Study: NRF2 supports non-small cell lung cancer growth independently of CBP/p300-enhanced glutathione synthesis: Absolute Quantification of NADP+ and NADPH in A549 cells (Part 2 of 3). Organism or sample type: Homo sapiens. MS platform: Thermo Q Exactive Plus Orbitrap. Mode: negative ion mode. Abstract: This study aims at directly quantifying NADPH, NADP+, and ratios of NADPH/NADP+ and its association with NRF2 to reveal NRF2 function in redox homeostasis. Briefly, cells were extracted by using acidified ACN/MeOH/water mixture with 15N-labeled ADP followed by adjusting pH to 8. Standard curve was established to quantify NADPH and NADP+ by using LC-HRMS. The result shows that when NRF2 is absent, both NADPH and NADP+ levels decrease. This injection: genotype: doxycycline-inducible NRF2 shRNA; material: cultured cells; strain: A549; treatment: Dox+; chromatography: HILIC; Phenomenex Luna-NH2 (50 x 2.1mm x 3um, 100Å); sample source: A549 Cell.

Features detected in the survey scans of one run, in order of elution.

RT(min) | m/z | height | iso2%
4.85 | 175.043 | 1.2e6 | -
4.85 | 94.981 | 1.1e6 | -
4.85 | 96.970 | 3.3e5 | -
4.88 | 60.017 | 1.8e6 | -
4.88 | 172.951 | 8.5e4 | -
4.88 | 155.947 | 1.7e6 | -
4.88 | 156.944 | 1.1e6 | -
4.88 | 68.996 | 1.1e5 | -
4.90 | 60.017 | 1.8e6 | -
4.91 | 142.020 | 1.5e6 | -
4.91 | 76.970 | 2.9e5 | -
4.91 | 82.954 | 2.6e5 | -
4.91 | 172.950 | 9.7e4 | -
4.92 | 60.017 | 1.8e6 | -
4.92 | 175.043 | 1.2e6 | -
4.93 | 155.947 | 1.8e6 | -
4.93 | 156.944 | 1.2e6 | -
4.93 | 94.981 | 1.1e6 | -
4.93 | 73.030 | 4.2e5 | -
4.93 | 99.007 | 2.2e5 | -
4.95 | 68.996 | 1.0e5 | -
4.96 | 155.947 | 1.8e6 | -
4.97 | 60.017 | 1.7e6 | -
4.97 | 142.020 | 1.4e6 | -
4.98 | 94.981 | 1.1e6 | -
4.98 | 96.970 | 2.9e5 | -
4.99 | 82.954 | 2.5e5 | -
5.00 | 141.012 | 2.6e5 | -
5.01 | 142.021 | 1.5e6 | -
5.01 | 78.959 | 3.5e5 | -
5.01 | 60.017 | 1.9e6 | -
5.01 | 96.970 | 3.0e5 | -
5.03 | 155.947 | 1.7e6 | -
5.03 | 156.944 | 1.1e6 | -
5.03 | 175.043 | 1.1e6 | -
5.03 | 172.966 | 8.0e4 | -
5.04 | 94.981 | 1.2e6 | -
5.05 | 68.996 | 1.1e5 | -
5.05 | 73.030 | 4.1e5 | -
5.05 | 89.025 | 2.3e5 | -
5.06 | 175.043 | 1.2e6 | -
5.06 | 442.017 | 1.8e5 | -
5.07 | 132.982 | 4.3e5 | -
5.08 | 155.947 | 1.9e6 | -
5.08 | 156.944 | 1.2e6 | -
5.09 | 112.986 | 1.2e5 | -
5.09 | 289.469 | 1.9e5 | -
5.11 | 73.030 | 3.9e5 | -
5.11 | 78.959 | 3.7e5 | -
5.11 | 127.002 | 1.9e6 | -
5.11 | 481.978 | 1.1e6 | 3
5.11 | 94.981 | 1.1e6 | -
5.11 | 82.954 | 2.4e5 | -
5.12 | 156.944 | 1.2e6 | -
5.12 | 503.960 | 2.2e5 | -
5.14 | 225.004 | 1.8e5 | -
5.14 | 82.954 | 2.2e5 | -
5.15 | 154.954 | 1.2e5 | -
5.17 | 73.030 | 4.0e5 | -
5.18 | 83.025 | 2.1e5 | -
5.18 | 172.952 | 8.4e4 | -
5.19 | 96.970 | 2.8e5 | -
5.19 | 403.556 | 1.3e5 | -
5.20 | 175.043 | 1.1e6 | -
5.22 | 60.017 | 1.9e6 | -
5.22 | 76.970 | 3.4e5 | -
5.22 | 68.996 | 1.3e5 | -
5.22 | 142.021 | 1.6e6 | -
5.22 | 94.981 | 1.1e6 | -
5.22 | 338.989 | 1.0e5 | -
5.23 | 78.959 | 3.9e5 | -
5.23 | 99.007 | 2.1e5 | -
5.24 | 156.944 | 1.1e6 | -
5.24 | 96.970 | 2.5e5 | -
5.24 | 141.012 | 2.7e5 | -
5.24 | 82.954 | 2.3e5 | -
5.25 | 76.970 | 3.2e5 | -
5.26 | 155.947 | 1.7e6 | -
5.29 | 60.017 | 1.9e6 | -
5.30 | 175.043 | 1.1e6 | -
5.30 | 141.012 | 2.6e5 | -
5.30 | 96.970 | 2.4e5 | -
5.30 | 172.951 | 1.0e5 | -
5.30 | 500.964 | 8.0e4 | -
5.30 | 580.930 | 1.5e5 | -
5.30 | 526.926 | 9.3e4 | -
5.31 | 78.959 | 6.4e5 | -
5.31 | 173.958 | 1.3e6 | -
5.32 | 402.995 | 6.6e5 | -
5.32 | 289.961 | 4.7e5 | -
5.32 | 504.944 | 4.2e5 | -
5.32 | 155.002 | 4.1e5 | -
5.32 | 116.929 | 1.9e5 | -
5.32 | 172.951 | 1.1e5 | -
5.32 | 602.913 | 9.1e4 | -
5.32 | 281.972 | 7.0e4 | -
5.32 | 94.981 | 1.1e6 | -
5.32 | 240.977 | 1.0e5 | -
5.32 | 290.463 | 6.9e4 | -
5.33 | 60.017 | 1.8e6 | -
5.34 | 82.954 | 2.1e5 | -
5.34 | 403.999 | 6.8e4 | -
5.35 | 99.007 | 1.8e5 | -
5.36 | 61.021 | 7.3e4 | -
5.37 | 155.947 | 1.8e6 | -
5.37 | 156.944 | 1.2e6 | -
5.37 | 132.982 | 4.1e5 | -
5.37 | 76.970 | 3.0e5 | -
5.39 | 73.030 | 3.8e5 | -
5.39 | 83.025 | 2.0e5 | -
5.39 | 172.966 | 7.9e4 | -
5.39 | 61.021 | 6.8e4 | -
5.40 | 94.981 | 1.1e6 | -
5.40 | 132.982 | 4.3e5 | -
5.40 | 76.970 | 3.2e5 | -
5.40 | 172.951 | 8.7e4 | -
5.41 | 73.030 | 3.9e5 | -
5.41 | 82.954 | 2.2e5 | -
5.43 | 94.981 | 1.1e6 | -
5.45 | 61.018 | 1.8e6 | -
5.45 | 142.021 | 1.5e6 | -
5.45 | 156.944 | 1.1e6 | -
5.45 | 78.959 | 2.5e5 | -
5.45 | 172.951 | 8.7e4 | -
5.46 | 76.970 | 3.3e5 | -
5.46 | 370.923 | 7.3e4 | -
5.47 | 173.958 | 1.2e6 | -
5.48 | 127.002 | 1.9e6 | -
5.49 | 60.017 | 1.8e6 | -
5.49 | 142.021 | 1.5e6 | -
5.49 | 73.030 | 3.9e5 | -
5.49 | 89.025 | 2.5e5 | -
5.50 | 94.981 | 1.1e6 | -
5.50 | 141.012 | 2.6e5 | -
5.51 | 76.970 | 3.1e5 | -
5.52 | 94.981 | 1.0e6 | -
5.52 | 172.951 | 8.4e4 | -
5.53 | 142.021 | 1.5e6 | -
5.53 | 175.043 | 1.1e6 | -
5.53 | 76.970 | 3.4e5 | -
5.53 | 60.017 | 1.7e6 | -
5.54 | 156.944 | 1.2e6 | -
5.55 | 68.996 | 1.0e5 | -
5.56 | 73.030 | 4.0e5 | -
5.57 | 156.944 | 1.1e6 | -
5.57 | 172.951 | 9.4e4 | -
5.58 | 60.017 | 1.8e6 | -
5.58 | 127.002 | 1.9e6 | -
5.58 | 94.981 | 1.1e6 | -
5.58 | 82.954 | 2.3e5 | -
5.59 | 132.982 | 4.2e5 | -
5.59 | 76.970 | 3.1e5 | -
5.60 | 155.947 | 1.6e6 | -
5.60 | 96.970 | 2.2e5 | -
5.61 | 78.959 | 2.2e5 | -
5.62 | 156.944 | 1.0e6 | -
5.63 | 127.002 | 1.8e6 | -
5.64 | 60.017 | 1.9e6 | -
5.64 | 96.970 | 2.4e5 | -
5.65 | 94.981 | 1.0e6 | -
5.65 | 127.002 | 1.9e6 | -
5.65 | 156.944 | 1.2e6 | -
5.65 | 209.041 | 6.7e4 | -
5.66 | 419.089 | 1.4e6 | 5
5.66 | 99.007 | 1.9e5 | -
5.66 | 82.954 | 1.9e5 | -
5.66 | 76.970 | 3.4e5 | -
5.66 | 78.959 | 2.4e5 | -
5.67 | 127.002 | 1.9e6 | -
5.69 | 68.996 | 1.2e5 | -
5.69 | 172.951 | 9.3e4 | -
5.69 | 61.021 | 6.9e4 | -
5.69 | 61.989 | 9.8e5 | -
5.70 | 82.954 | 1.8e5 | -
5.70 | 60.017 | 1.8e6 | -
5.70 | 99.007 | 2.1e5 | -
5.71 | 142.020 | 1.5e6 | -
5.71 | 173.958 | 1.2e6 | -
5.71 | 99.007 | 1.8e5 | -
5.71 | 172.952 | 9.5e4 | -
5.73 | 141.012 | 2.5e5 | -
5.74 | 127.002 | 1.9e6 | -
5.74 | 83.025 | 2.1e5 | -
5.75 | 94.981 | 1.2e6 | -
5.75 | 61.988 | 9.8e5 | -
5.75 | 73.030 | 4.2e5 | -
5.75 | 76.970 | 2.9e5 | -
5.75 | 96.970 | 2.1e5 | -
5.77 | 127.002 | 1.9e6 | -
5.77 | 156.944 | 1.2e6 | -
5.78 | 155.947 | 1.9e6 | -
5.78 | 175.043 | 1.2e6 | -
5.78 | 371.539 | 4.0e5 | -
5.78 | 136.937 | 1.7e5 | -
5.80 | 156.944 | 1.1e6 | -
5.80 | 132.982 | 4.4e5 | -
5.82 | 60.017 | 1.7e6 | -
5.83 | 127.002 | 1.8e6 | -
5.83 | 156.944 | 1.0e6 | -
5.83 | 78.959 | 2.4e5 | -
5.84 | 132.982 | 4.2e5 | -
5.84 | 76.970 | 3.0e5 | -
5.86 | 173.958 | 1.1e6 | -
5.87 | 78.959 | 2.7e5 | -
5.88 | 127.002 | 1.8e6 | -
5.88 | 173.958 | 1.2e6 | -
5.88 | 156.944 | 1.1e6 | -
5.88 | 132.982 | 4.5e5 | -
5.88 | 76.970 | 3.1e5 | -
5.88 | 116.929 | 2.1e5 | -
5.88 | 172.966 | 7.8e4 | -
5.89 | 94.981 | 1.1e6 | -
5.89 | 375.997 | 1.4e5 | -
5.89 | 216.989 | 1.1e5 | -
5.89 | 172.951 | 9.5e4 | -
5.89 | 172.951 | 9.2e4 | -
5.90 | 61.989 | 9.6e5 | -
5.91 | 132.982 | 4.2e5 | -
5.91 | 60.017 | 1.7e6 | -
5.92 | 60.017 | 1.8e6 | -
5.92 | 78.959 | 2.6e5 | -
5.93 | 73.030 | 3.4e5 | -
5.95 | 142.021 | 1.5e6 | -
5.95 | 78.959 | 2.9e5 | -
5.95 | 141.013 | 2.5e5 | -
5.95 | 528.974 | 8.6e4 | -
5.95 | 60.017 | 1.9e6 | -
5.95 | 132.982 | 4.0e5 | -
5.95 | 73.030 | 3.8e5 | -
5.96 | 172.952 | 8.8e4 | -
5.96 | 134.048 | 1.0e5 | -
5.96 | 172.965 | 6.8e4 | -
5.97 | 94.981 | 1.1e6 | -
5.97 | 76.970 | 3.2e5 | -
5.97 | 78.959 | 2.7e5 | -
5.97 | 603.958 | 3.1e5 | 6
5.97 | 587.980 | 8.5e4 | -
5.98 | 156.944 | 1.1e6 | -
5.98 | 527.971 | 6.6e5 | -
5.98 | 301.475 | 6.1e5 | -
5.98 | 96.970 | 1.8e5 | -
5.98 | 625.939 | 1.8e5 | -
5.98 | 301.977 | 8.9e4 | -
5.99 | 76.970 | 2.8e5 | -
5.99 | 523.991 | 1.1e5 | -
5.99 | 521.008 | 7.0e4 | -
6.00 | 173.958 | 1.2e6 | -
6.00 | 82.954 | 2.0e5 | -
6.00 | 507.993 | 1.3e5 | -
6.00 | 549.953 | 1.3e5 | -
6.00 | 293.486 | 8.1e4 | -
6.01 | 73.030 | 4.0e5 | -
6.02 | 94.981 | 1.1e6 | -
6.02 | 132.982 | 4.3e5 | -
6.03 | 419.089 | 5.9e5 | -
6.03 | 172.966 | 8.2e4 | -
6.04 | 127.002 | 1.8e6 | -
6.05 | 175.043 | 1.1e6 | -
6.05 | 60.017 | 1.8e6 | -
6.05 | 155.947 | 1.6e6 | -
6.05 | 76.970 | 2.9e5 | -
6.06 | 60.017 | 1.9e6 | -
6.07 | 73.030 | 3.8e5 | -
6.08 | 116.929 | 1.8e5 | -
6.08 | 141.012 | 2.6e5 | -
6.09 | 142.020 | 1.5e6 | -
6.09 | 82.954 | 2.1e5 | -
6.09 | 172.951 | 9.3e4 | -
6.10 | 60.017 | 1.8e6 | -
6.10 | 99.007 | 1.9e5 | -
6.10 | 73.030 | 3.9e5 | -
6.11 | 127.002 | 1.8e6 | -
6.12 | 155.947 | 1.9e6 | -
6.12 | 156.944 | 1.2e6 | -
6.12 | 175.043 | 1.2e6 | -
6.12 | 60.017 | 1.7e6 | -
6.13 | 94.981 | 1.2e6 | -
6.13 | 76.970 | 3.2e5 | -
6.13 | 172.951 | 9.1e4 | -
6.13 | 127.002 | 1.9e6 | -
6.16 | 96.970 | 1.8e5 | -
6.16 | 155.002 | 3.8e5 | -
6.18 | 73.030 | 4.0e5 | -
6.18 | 60.017 | 1.8e6 | -
6.18 | 78.959 | 2.0e5 | -
6.19 | 142.020 | 1.5e6 | -
6.22 | 99.007 | 1.9e5 | -
6.23 | 132.982 | 4.0e5 | -
6.25 | 175.043 | 1.2e6 | -
6.25 | 99.007 | 2.3e5 | -
6.25 | 154.942 | 1.3e5 | -
6.25 | 68.996 | 1.2e5 | -
6.25 | 155.947 | 1.6e6 | -
6.25 | 94.981 | 1.1e6 | -
6.25 | 82.954 | 1.9e5 | -
6.26 | 78.959 | 1.9e5 | -
6.27 | 60.017 | 1.8e6 | -
6.27 | 175.043 | 1.1e6 | -
6.27 | 83.025 | 2.2e5 | -
6.28 | 94.981 | 1.1e6 | -
6.29 | 73.030 | 4.0e5 | -
6.30 | 132.982 | 4.1e5 | -
6.31 | 142.021 | 1.5e6 | -
6.32 | 73.030 | 4.0e5 | -
6.33 | 60.017 | 1.7e6 | -
6.33 | 175.043 | 1.2e6 | -
6.33 | 76.970 | 3.1e5 | -
6.35 | 60.017 | 1.9e6 | -
6.35 | 142.021 | 1.5e6 | -
6.35 | 76.970 | 3.0e5 | -
6.35 | 61.989 | 9.5e5 | -
6.37 | 82.954 | 1.8e5 | -
6.38 | 142.021 | 1.4e6 | -
6.38 | 127.002 | 1.7e6 | -
6.39 | 60.017 | 1.9e6 | -
6.39 | 141.012 | 2.5e5 | -
6.40 | 60.017 | 1.9e6 | -
6.41 | 155.947 | 1.7e6 | -
6.41 | 132.982 | 4.2e5 | -
6.42 | 142.020 | 1.5e6 | -
6.42 | 76.970 | 3.2e5 | -
6.42 | 155.947 | 1.7e6 | -
6.42 | 175.043 | 1.2e6 | -
6.43 | 89.025 | 2.4e5 | -
6.44 | 94.981 | 1.1e6 | -
6.44 | 132.982 | 3.9e5 | -
6.44 | 141.012 | 2.7e5 | -
6.44 | 82.954 | 1.8e5 | -
6.46 | 76.970 | 2.8e5 | -
6.48 | 156.944 | 1.1e6 | -
6.49 | 127.002 | 1.8e6 | -
6.49 | 175.043 | 1.1e6 | -
6.49 | 73.030 | 4.1e5 | -
6.49 | 82.954 | 2.0e5 | -
6.49 | 154.941 | 1.2e5 | -
6.50 | 365.556 | 1.0e5 | -
6.51 | 156.944 | 1.0e6 | -
6.52 | 175.043 | 1.1e6 | -
6.52 | 82.954 | 1.8e5 | -
6.53 | 60.017 | 1.8e6 | -
6.54 | 156.944 | 1.0e6 | -
6.54 | 132.982 | 4.3e5 | -
6.54 | 99.007 | 2.4e5 | -
6.54 | 172.951 | 9.1e4 | -
6.54 | 172.952 | 8.1e4 | -
6.54 | 60.017 | 1.9e6 | -
6.54 | 172.966 | 7.9e4 | -
6.55 | 73.030 | 3.4e5 | -
6.56 | 127.002 | 1.8e6 | -
6.58 | 132.982 | 4.2e5 | -
6.58 | 127.002 | 1.8e6 | -
6.59 | 94.981 | 1.1e6 | -
6.59 | 83.025 | 2.1e5 | -
6.60 | 172.951 | 8.4e4 | -
6.60 | 60.017 | 1.8e6 | -
6.61 | 155.947 | 1.5e6 | -
6.62 | 60.017 | 1.8e6 | -
6.62 | 99.007 | 1.8e5 | -
6.62 | 388.945 | 1.1e5 | -
6.63 | 127.002 | 1.7e6 | -
6.63 | 60.017 | 1.7e6 | -
6.63 | 76.970 | 2.6e5 | -
6.64 | 61.018 | 1.8e6 | -
6.64 | 175.043 | 1.1e6 | -
6.65 | 60.017 | 1.7e6 | -
6.65 | 132.982 | 4.4e5 | -
6.65 | 127.002 | 1.8e6 | -
6.65 | 156.944 | 1.1e6 | -
6.65 | 154.943 | 1.4e5 | -
6.65 | 172.952 | 8.7e4 | -
6.66 | 60.017 | 1.7e6 | -
6.68 | 175.043 | 1.1e6 | -
6.68 | 94.981 | 1.1e6 | -
6.68 | 73.030 | 4.1e5 | -
6.68 | 172.951 | 7.9e4 | -
6.69 | 155.947 | 1.7e6 | -
6.69 | 61.021 | 6.8e4 | -
6.70 | 78.959 | 1.7e5 | -
6.72 | 82.954 | 1.8e5 | -
6.73 | 94.981 | 1.1e6 | -
6.73 | 132.982 | 4.1e5 | -
6.73 | 155.947 | 1.6e6 | -
6.73 | 330.947 | 7.3e4 | -
6.74 | 60.017 | 1.8e6 | -
6.74 | 76.970 | 2.9e5 | -
6.76 | 127.002 | 1.8e6 | -
6.76 | 73.030 | 4.0e5 | -
6.79 | 127.002 | 1.8e6 | -
6.79 | 82.954 | 1.8e5 | -
6.81 | 175.043 | 1.1e6 | -
6.81 | 94.981 | 1.1e6 | -
6.81 | 132.982 | 4.3e5 | -
6.82 | 76.970 | 3.0e5 | -
6.83 | 141.012 | 2.7e5 | -
6.83 | 99.007 | 2.1e5 | -
6.83 | 172.951 | 8.1e4 | -
6.83 | 142.017 | 6.7e4 | -
6.84 | 175.043 | 1.1e6 | -
6.84 | 172.966 | 7.9e4 | -
6.85 | 76.970 | 2.8e5 | -
